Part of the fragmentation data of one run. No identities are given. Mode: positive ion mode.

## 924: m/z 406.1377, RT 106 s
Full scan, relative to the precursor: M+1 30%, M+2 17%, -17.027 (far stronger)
strong (>30%): 56.482 61.528 63.320 66.708 101.317 136.593 249.856 287.606

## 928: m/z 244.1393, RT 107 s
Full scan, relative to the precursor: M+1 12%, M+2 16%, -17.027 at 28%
strong (>30%): 119.019 137.030 142.035 160.046 161.066 179.076
medium (5-30%): 101.009 184.082
weak (<5%): 202.092 203.112 226.063

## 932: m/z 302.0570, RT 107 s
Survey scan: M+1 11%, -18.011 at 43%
strong (>30%): 226.044 302.059
medium (5-30%): 72.950 224.064

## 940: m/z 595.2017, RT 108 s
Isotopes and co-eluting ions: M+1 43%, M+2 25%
strong (>30%): 59.061

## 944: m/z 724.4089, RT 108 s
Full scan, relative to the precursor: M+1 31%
strong (>30%): 88.113 185.047 373.376 429.212 465.369 638.274 703.851
medium (5-30%): 52.945

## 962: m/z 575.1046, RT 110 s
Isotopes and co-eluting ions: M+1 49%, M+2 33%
strong (>30%): 56.624 64.863 83.696 86.574 89.678 100.488 102.604 143.475 161.947 226.450 393.471 398.647 553.834

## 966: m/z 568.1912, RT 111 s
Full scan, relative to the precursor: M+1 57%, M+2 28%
strong (>30%): 55.899 79.999 91.058 198.812 299.062 355.070

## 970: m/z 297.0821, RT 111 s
strong (>30%): 281.051 283.030
medium (5-30%): 73.048 91.058 225.043 265.021 266.999
weak (<5%): 147.850 212.906

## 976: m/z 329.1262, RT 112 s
strong (>30%): 227.022 268.979
medium (5-30%): 61.957 113.072 167.106 194.799 229.001 247.011

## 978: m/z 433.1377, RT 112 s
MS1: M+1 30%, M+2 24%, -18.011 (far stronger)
strong (>30%): 91.058 346.972 359.027
medium (5-30%): 73.048 101.937 223.739 249.854 322.919 344.975 389.663

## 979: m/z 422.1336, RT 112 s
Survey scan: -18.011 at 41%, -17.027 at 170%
strong (>30%): 91.058 106.853 107.053 139.914 229.185 286.039 351.349 368.899 371.063 391.103

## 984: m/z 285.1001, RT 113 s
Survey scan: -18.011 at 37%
strong (>30%): 225.043 225.062 227.041
medium (5-30%): 226.043 227.021 229.020
weak (<5%): 57.071 71.086 81.071 85.102 95.086 229.000 247.011 268.978

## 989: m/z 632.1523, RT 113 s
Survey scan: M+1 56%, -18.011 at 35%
strong (>30%): 67.892 91.058 182.146 285.008 481.185 531.118

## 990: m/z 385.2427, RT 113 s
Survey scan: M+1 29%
strong (>30%): 73.015 161.910 175.046 195.223 326.959

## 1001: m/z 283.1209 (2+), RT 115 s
strong (>30%): 223.064 225.043
medium (5-30%): 227.022 301.059
weak (<5%): 207.032 285.008

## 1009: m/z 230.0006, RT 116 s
strong (>30%): 84.888 93.965 170.053 230.001

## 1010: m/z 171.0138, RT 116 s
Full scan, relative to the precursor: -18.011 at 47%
strong (>30%): 72.045 89.072 106.010 126.092

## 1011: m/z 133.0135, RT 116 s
strong (>30%): 73.085 86.097 87.100 90.092 91.095 92.085

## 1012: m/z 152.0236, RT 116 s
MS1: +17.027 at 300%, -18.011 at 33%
strong (>30%): 86.175

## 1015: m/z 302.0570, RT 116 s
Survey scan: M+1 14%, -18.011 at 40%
strong (>30%): 302.060
medium (5-30%): 224.065 225.044 226.042 286.027
weak (<5%): 69.097

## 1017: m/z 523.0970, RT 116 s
strong (>30%): 59.061 91.058 167.056 418.994
medium (5-30%): 73.048 175.177 223.064 225.043 277.908 299.061 344.977 359.029 428.500

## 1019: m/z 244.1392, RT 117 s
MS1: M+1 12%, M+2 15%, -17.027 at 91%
strong (>30%): 119.019 137.030 142.035 161.066 179.076
medium (5-30%): 101.009 160.046 184.082 226.061 228.041
weak (<5%): 124.024 135.149 145.839 162.834

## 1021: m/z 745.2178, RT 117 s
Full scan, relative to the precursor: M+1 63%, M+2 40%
strong (>30%): 59.061
medium (5-30%): 77.946 80.977 107.867 112.971 155.928 158.817 175.052 276.297 340.916 401.373 416.084 567.607

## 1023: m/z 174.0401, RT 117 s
strong (>30%): 69.962 97.980 114.055 114.091 123.124 169.035
medium (5-30%): 59.004 109.078

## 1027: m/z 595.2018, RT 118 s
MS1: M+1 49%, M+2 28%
strong (>30%): 59.061

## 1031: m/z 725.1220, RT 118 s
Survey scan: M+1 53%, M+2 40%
strong (>30%): 69.084 71.057 73.911 88.069 139.817 232.906 241.956 516.979 600.803

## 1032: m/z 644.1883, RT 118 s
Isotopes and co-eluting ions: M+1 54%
strong (>30%): 91.057 156.802 299.060 463.733 593.536

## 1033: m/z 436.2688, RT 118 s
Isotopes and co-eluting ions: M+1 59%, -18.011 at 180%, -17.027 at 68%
strong (>30%): 135.081 209.117
medium (5-30%): 74.090 91.058 112.008

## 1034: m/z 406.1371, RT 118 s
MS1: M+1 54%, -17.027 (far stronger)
strong (>30%): 60.936 162.310 216.953 385.514

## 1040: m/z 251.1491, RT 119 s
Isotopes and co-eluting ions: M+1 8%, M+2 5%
strong (>30%): 167.055
medium (5-30%): 149.045 209.102
weak (<5%): 169.035

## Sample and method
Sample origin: Homo sapiens
MS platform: Thermo Scientific Q Exactive Orbitrap
Study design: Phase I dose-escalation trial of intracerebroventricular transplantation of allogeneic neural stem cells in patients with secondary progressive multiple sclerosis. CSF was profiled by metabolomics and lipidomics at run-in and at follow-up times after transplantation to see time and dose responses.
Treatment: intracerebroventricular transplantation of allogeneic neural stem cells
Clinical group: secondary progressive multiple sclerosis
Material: cerebrospinal fluid
Time: 1 month after transplantation
Method: lipidomics positive mode
Title: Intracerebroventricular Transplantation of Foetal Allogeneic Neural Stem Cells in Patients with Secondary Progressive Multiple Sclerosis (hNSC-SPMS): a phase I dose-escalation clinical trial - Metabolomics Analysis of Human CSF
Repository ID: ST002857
